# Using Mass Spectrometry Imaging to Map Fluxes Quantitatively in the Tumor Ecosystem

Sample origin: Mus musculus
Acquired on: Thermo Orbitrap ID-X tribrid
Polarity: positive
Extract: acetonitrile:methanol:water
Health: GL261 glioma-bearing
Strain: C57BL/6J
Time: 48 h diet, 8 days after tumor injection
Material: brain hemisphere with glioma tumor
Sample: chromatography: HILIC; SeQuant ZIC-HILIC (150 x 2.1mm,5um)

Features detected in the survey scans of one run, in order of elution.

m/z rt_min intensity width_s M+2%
181.091 4.40 6.8e3 8 -
400.244 4.40 4.3e3 38 -
811.603 4.40 4.3e3 11 -
439.353 4.40 3.3e3 25 -
78.009 4.40 3.3e3 27 -
153.066 4.40 2.7e3 15 -
151.096 4.44 5.5e3 11 -
151.055 4.44 4.7e3 13 -
154.070 4.44 4.4e3 10 -
213.978 4.44 3.3e3 10 -
154.072 4.47 3.9e4 11 -
102.055 4.47 3.9e4 10 -
203.085 4.47 1.4e4 42 -
151.057 4.47 1.2e4 11 -
134.033 4.47 9.4e3 10 -
227.114 4.47 7.9e3 21 -
144.065 4.47 5.4e3 25 -
776.559 4.47 5.3e3 23 -
134.031 4.47 5.2e3 10 -
108.068 4.47 5.1e3 13 -
217.107 4.47 3.9e3 25 -
361.146 4.47 3.3e3 10 -
488.358 4.47 3.2e3 15 -
163.075 4.47 2.8e3 11 -
112.050 4.50 6.8e4 6 -
87.026 4.50 1.0e4 11 -
86.060 4.50 8.5e3 21 -
119.016 4.50 7.7e3 10 -
177.087 4.50 7.5e3 10 -
186.076 4.50 6.9e3 11 -
616.177 4.50 6.8e3 19 -
228.036 4.50 6.7e3 11 -
107.063 4.50 6.4e3 10 -
789.619 4.50 6.2e3 17 -
107.061 4.50 6.1e3 15 -
732.609 4.50 5.6e3 17 -
80.024 4.50 5.5e3 21 -
193.143 4.50 4.6e3 23 -
444.404 4.50 4.5e3 23 -
124.039 4.50 4.4e3 46 -
145.078 4.50 3.0e3 19 -
230.124 4.50 2.9e3 8 -
102.128 4.53 6.3e4 40 -
104.052 4.53 4.7e4 15 -
81.044 4.53 3.4e4 25 -
224.113 4.53 2.1e4 13 -
203.102 4.53 1.6e4 8 -
204.087 4.53 1.6e4 34 -
123.964 4.53 1.6e4 11 -
213.123 4.53 1.6e4 43 -
90.091 4.53 1.2e4 19 -
132.056 4.53 1.1e4 24 -
100.076 4.53 1.1e4 25 -
212.113 4.53 8.2e3 25 -
222.097 4.53 6.7e3 15 -
836.544 4.53 6.2e3 28 -
131.118 4.53 6.1e3 15 -
107.061 4.53 5.9e3 15 -
90.021 4.53 5.9e3 25 -
198.123 4.53 5.5e3 25 -
204.106 4.53 5.1e3 13 -
171.149 4.53 4.6e3 21 -
194.103 4.53 4.6e3 27 -
232.140 4.53 4.0e3 11 -
783.572 4.53 3.7e3 13 -
451.927 4.53 3.2e3 13 -
764.597 4.53 3.1e3 19 -
168.065 4.53 3.1e3 31 -
115.069 4.53 3.0e3 27 -
113.034 4.53 3.0e3 11 -
70.065 4.53 3.0e3 21 -
136.062 4.56 4.5e4 40 -
166.086 4.56 4.0e4 11 -
138.091 4.56 2.5e4 46 -
144.080 4.56 1.7e4 17 -
121.086 4.56 1.2e4 27 -
95.060 4.56 1.0e4 21 -
160.108 4.56 7.4e3 8 -
170.059 4.56 7.2e3 10 -
96.044 4.56 5.1e3 11 -
178.086 4.56 5.0e3 6 -
88.075 4.56 4.4e3 30 -
769.557 4.56 3.4e3 19 -
226.107 4.56 3.4e3 27 -
188.091 4.56 3.3e3 11 -
257.090 4.56 3.3e3 8 -
203.183 4.56 3.1e3 15 -
162.112 4.56 3.0e3 17 -
206.113 4.56 2.7e3 10 -
159.091 4.59 2.0e4 8 -
115.050 4.59 1.5e4 11 -
244.088 4.59 1.4e4 11 -
90.055 4.59 1.2e4 17 -
129.102 4.59 6.7e3 21 -
111.055 4.59 6.4e3 21 -
123.100 4.59 6.0e3 13 -
105.954 4.59 5.8e3 19 -
182.048 4.59 4.8e3 8 -
94.040 4.59 4.8e3 11 -
117.032 4.59 4.1e3 25 -
104.069 4.63 3.1e4 15 -
113.053 4.63 2.7e4 11 -
132.081 4.63 2.7e4 8 -
95.024 4.63 1.4e4 10 -
247.139 4.63 6.5e3 11 -
277.167 4.63 4.8e3 10 -
283.074 4.63 4.7e3 11 -
259.097 4.63 4.2e3 13 -
110.060 4.63 3.7e3 42 -
129.102 4.63 3.2e3 21 -
129.066 4.63 3.1e3 42 -
144.081 4.66 7.7e4 11 -
115.059 4.66 7.3e4 6 -
495.205 4.66 5.7e4 10 -
494.202 4.66 4.9e4 11 -
266.075 4.66 4.4e4 13 -
496.209 4.66 4.4e4 11 18
493.199 4.66 3.5e4 10 -
170.060 4.66 3.1e4 11 -
247.167 4.66 2.8e4 13 -
492.195 4.66 2.5e4 10 -
245.161 4.66 2.1e4 13 -
118.064 4.66 2.1e4 11 -
130.159 4.66 1.8e4 17 -
455.181 4.66 1.8e4 13 -
244.129 4.66 1.7e4 11 -
248.106 4.66 1.4e4 11 -
501.225 4.66 1.4e4 10 -
503.232 4.66 1.4e4 10 -
500.222 4.66 1.4e4 8 -
502.229 4.66 1.3e4 11 -
188.128 4.66 1.2e4 11 -
491.192 4.66 1.2e4 11 -
113.048 4.66 1.0e4 11 -
490.188 4.66 1.0e4 8 -
158.154 4.66 1.0e4 55 -
134.081 4.66 9.9e3 10 -
310.176 4.66 9.8e3 23 -
499.219 4.66 9.0e3 10 -
409.187 4.66 7.8e3 8 -
123.080 4.66 7.8e3 17 -
275.105 4.66 7.6e3 11 -
246.164 4.66 7.5e3 10 -
273.098 4.66 7.3e3 11 -
143.073 4.66 6.4e3 17 -
130.065 4.66 6.2e3 10 -
176.971 4.66 5.9e3 28 -
271.091 4.66 5.5e3 11 -
272.095 4.66 5.3e3 13 -
98.034 4.66 4.1e3 11 -
416.185 4.66 3.9e3 10 -
84.044 4.66 3.8e3 17 -
270.144 4.66 3.7e3 13 -
193.133 4.66 3.6e3 34 -
99.037 4.66 3.4e3 10 -
115.059 4.69 6.7e4 13 -
252.120 4.69 5.7e4 13 -
251.116 4.69 4.9e4 13 -
253.123 4.69 4.5e4 11 -
250.113 4.69 4.2e4 13 -
159.092 4.69 3.5e4 10 -
249.109 4.69 2.5e4 13 -
146.058 4.69 2.2e4 10 -
91.054 4.69 1.1e4 13 -
247.103 4.69 1.0e4 13 -
274.101 4.69 8.7e3 13 -
88.076 4.69 8.7e3 21 -
89.060 4.69 8.6e3 11 -
87.044 4.69 6.6e3 27 -
74.096 4.69 5.3e3 17 -
436.177 4.69 5.1e3 15 -
74.060 4.69 3.4e3 54 -
210.107 4.69 2.7e3 27 -
188.066 4.72 3.5e4 15 14
171.110 4.72 2.3e4 11 -
153.041 4.72 7.0e3 8 -
80.045 4.72 6.4e3 25 -
210.899 4.72 5.4e3 48 -
691.598 4.72 5.2e3 34 -
222.149 4.72 5.0e3 34 -
415.211 4.72 4.9e3 25 -
234.073 4.72 4.8e3 31 -
142.086 4.72 3.7e3 30 -
124.059 4.72 3.7e3 50 -
183.101 4.72 3.6e3 13 -
214.087 4.72 3.5e3 13 -
617.180 4.72 3.1e3 21 -
115.075 4.72 3.1e3 17 -
163.075 4.72 2.8e3 17 -
127.050 4.72 2.7e3 25 -
130.086 4.75 2.0e4 10 -
148.097 4.75 1.6e4 8 -
383.150 4.75 1.2e4 10 -
132.056 4.75 1.1e4 27 -
133.063 4.75 1.0e4 29 -
123.081 4.75 8.9e3 8 -
469.938 4.75 7.5e3 33 -
176.971 4.75 7.0e3 23 -
382.146 4.75 6.7e3 8 -
120.066 4.75 6.7e3 10 -
186.076 4.75 6.2e3 17 -
213.073 4.75 5.8e3 15 -
277.147 4.75 5.6e3 15 -
378.133 4.75 5.5e3 8 -
126.055 4.75 5.4e3 36 -
188.128 4.75 5.4e3 8 -
280.157 4.75 4.7e3 10 -
547.916 4.75 4.7e3 13 -
194.117 4.75 4.4e3 59 -
240.142 4.75 4.4e3 53 -
171.149 4.75 4.3e3 11 -
332.185 4.75 4.1e3 55 -
252.106 4.75 3.6e3 25 -
113.071 4.75 3.1e3 10 -
236.916 4.75 2.8e3 15 -
152.057 4.79 2.6e4 12 -
118.085 4.79 2.5e4 8 -
244.079 4.79 1.2e4 25 -
103.956 4.79 1.2e4 21 -
86.096 4.79 1.1e4 15 -
178.107 4.79 7.2e3 10 -
147.984 4.79 5.7e3 27 -
279.154 4.79 5.6e3 8 -
116.037 4.79 4.5e3 19 -
451.927 4.79 4.5e3 10 -
191.111 4.79 4.2e3 38 -
278.150 4.79 3.5e3 12 -
262.128 4.79 3.0e3 15 -
123.055 4.82 6.3e4 70 -
273.121 4.82 4.7e4 8 20
72.080 4.82 4.0e4 6 -
457.112 4.82 2.3e4 12 -
427.378 4.82 2.0e4 10 -
148.097 4.82 2.0e4 8 -
205.145 4.82 1.7e4 8 -
269.107 4.82 1.3e4 8 -
106.053 4.82 1.2e4 27 -
139.052 4.82 9.8e3 12 -
272.117 4.82 8.4e3 23 -
189.087 4.82 6.8e3 12 -
131.118 4.82 6.7e3 31 -
105.954 4.82 6.0e3 23 -
140.056 4.82 5.6e3 14 -
444.405 4.82 5.0e3 25 -
97.076 4.82 4.9e3 42 -
308.091 4.82 3.9e3 38 -
313.108 4.82 3.3e3 15 -
138.066 4.82 2.8e3 27 -
159.113 4.82 2.7e3 14 -
168.079 4.85 5.1e4 12 -
130.159 4.85 1.7e4 10 -
169.082 4.85 1.6e4 12 -
86.060 4.85 1.2e4 21 -
243.109 4.85 9.5e3 14 -
90.021 4.85 5.5e3 8 -
99.055 4.85 5.3e3 29 -
171.089 4.85 3.9e3 15 -
366.134 4.85 3.8e3 21 -
124.087 4.85 3.5e3 14 -
123.964 4.88 2.5e4 27 -
84.080 4.88 2.2e4 8 -
116.143 4.88 2.0e4 21 -
198.089 4.88 2.0e4 8 -
114.091 4.88 1.5e4 27 -
196.097 4.88 1.2e4 10 -
204.142 4.88 1.1e4 10 -
95.060 4.88 1.1e4 19 -
166.070 4.88 1.1e4 15 -
93.045 4.88 1.1e4 17 -
163.071 4.88 1.0e4 10 -
262.091 4.88 9.9e3 10 -
170.086 4.88 9.1e3 8 -
83.060 4.88 8.4e3 27 -
474.002 4.88 6.9e3 8 -
217.154 4.88 6.8e3 12 -
370.154 4.88 6.6e3 10 -
125.107 4.88 6.4e3 55 -
250.051 4.88 5.7e3 38 -
290.160 4.88 5.2e3 25 -
789.619 4.88 4.8e3 15 -
552.870 4.88 4.4e3 35 -
416.028 4.88 4.4e3 14 -
261.121 4.88 4.2e3 34 -
369.142 4.88 3.3e3 10 -
154.086 4.88 3.1e3 34 -
160.097 4.92 7.8e4 6 -
213.098 4.92 7.7e4 81 -
127.073 4.92 6.3e4 65 -
205.146 4.92 5.8e4 10 -
194.085 4.92 4.8e4 59 -
203.139 4.92 3.5e4 12 -
371.157 4.92 1.3e4 12 -
119.088 4.92 1.1e4 6 -
100.076 4.92 7.8e3 10 -
356.218 4.92 6.9e3 10 -
551.980 4.92 6.7e3 10 -
123.080 4.92 6.3e3 13 -
219.161 4.92 5.2e3 10 -
192.123 4.92 5.1e3 13 -
100.112 4.92 4.3e3 23 -
198.124 4.92 4.1e3 8 -
119.079 4.95 1.7e4 6 -
145.133 4.95 7.2e3 17 -
215.139 4.95 5.2e3 34 -
212.897 4.95 4.2e3 34 -
104.107 4.95 4.1e3 42 -
113.071 4.95 3.8e3 21 -
70.064 4.98 7.5e4 6 -
121.086 4.98 6.6e4 8 -
247.105 4.98 1.8e4 11 -
88.112 4.98 1.7e4 34 -
163.054 4.98 1.4e4 17 -
245.126 4.98 1.4e4 10 -
160.095 4.98 1.2e4 15 -
147.984 4.98 6.3e3 17 -
246.129 4.98 5.3e3 10 -
98.060 4.98 4.1e3 34 -
149.023 4.98 3.6e3 42 -
250.941 4.98 2.8e3 13 -
786.165 5.01 3.4e4 11 -
141.999 5.01 1.3e4 8 -
240.109 5.01 1.0e4 11 -
791.181 5.01 8.1e3 15 -
216.123 5.01 5.6e3 15 -
123.988 5.01 3.8e3 11 -
258.920 5.01 3.2e3 15 -
106.048 5.01 3.2e3 27 -
204.123 5.04 2.0e4 6 -
378.905 5.04 4.7e3 17 -
160.034 5.04 4.3e3 11 -
74.078 5.07 4.8e4 11 -
198.089 5.07 3.6e4 15 -
219.019 5.07 2.4e4 11 -
73.075 5.07 2.4e4 11 -
327.159 5.07 1.5e4 13 -
231.134 5.07 1.3e4 13 -
103.956 5.07 1.1e4 13 -
71.068 5.07 1.1e4 8 -
221.017 5.07 9.3e3 13 -
133.063 5.07 8.9e3 10 -
456.883 5.07 7.0e3 21 -
322.187 5.07 5.2e3 10 -
270.119 5.07 4.9e3 13 -
234.108 5.07 4.1e3 11 -
80.024 5.07 4.0e3 11 -
534.860 5.07 3.8e3 50 -
354.202 5.07 3.1e3 10 -
382.877 5.07 2.7e3 17 -
116.067 5.11 1.7e4 15 -
116.143 5.11 1.6e4 8 -
176.031 5.11 1.2e4 8 -
272.050 5.11 9.8e3 11 -
194.048 5.11 9.7e3 8 -
80.045 5.11 8.6e3 15 -
155.066 5.11 7.7e3 11 -
116.037 5.11 6.6e3 13 -
77.013 5.11 5.2e3 19 -
224.036 5.11 3.7e3 10 -
75.010 5.11 3.5e3 48 -
353.037 5.11 3.4e3 8 -
294.031 5.11 3.1e3 8 -
247.058 5.14 5.4e4 11 7
250.068 5.14 4.4e4 11 26
275.060 5.14 2.9e4 11 -
190.143 5.14 2.5e4 8 -
269.040 5.14 1.6e4 11 -
368.141 5.14 1.3e4 10 -
173.021 5.14 1.0e4 10 -
98.983 5.14 8.2e3 11 -
152.070 5.14 5.8e3 46 -
297.042 5.14 5.5e3 8 -
125.107 5.14 4.8e3 8 -
127.087 5.14 3.2e3 23 -
102.128 5.17 7.6e4 38 -
98.984 5.17 6.8e4 11 -
171.094 5.17 7.4e3 8 -
103.075 5.17 7.4e3 11 -
74.096 5.17 6.0e3 9 -
157.073 5.17 5.4e3 8 -
274.056 5.17 5.0e3 8 -
394.333 5.17 4.5e3 8 -
114.066 5.20 5.1e4 86 -
306.081 5.20 4.1e4 13 -
100.076 5.20 2.4e4 11 -
174.033 5.20 2.1e4 8 -
287.109 5.20 1.7e4 11 -
156.070 5.20 1.6e4 11 -
95.060 5.20 1.6e4 17 -
145.986 5.20 1.5e4 27 -
146.080 5.20 1.5e4 19 -
103.955 5.20 1.4e4 8 -
204.026 5.20 1.0e4 8 -
128.071 5.20 9.6e3 13 -
195.123 5.20 6.3e3 17 -
139.051 5.20 5.9e3 19 -
97.076 5.20 5.6e3 15 -
163.133 5.20 4.0e3 59 -
212.092 5.23 6.7e4 24 -
155.067 5.23 4.3e4 11 -
288.112 5.23 2.6e4 11 -
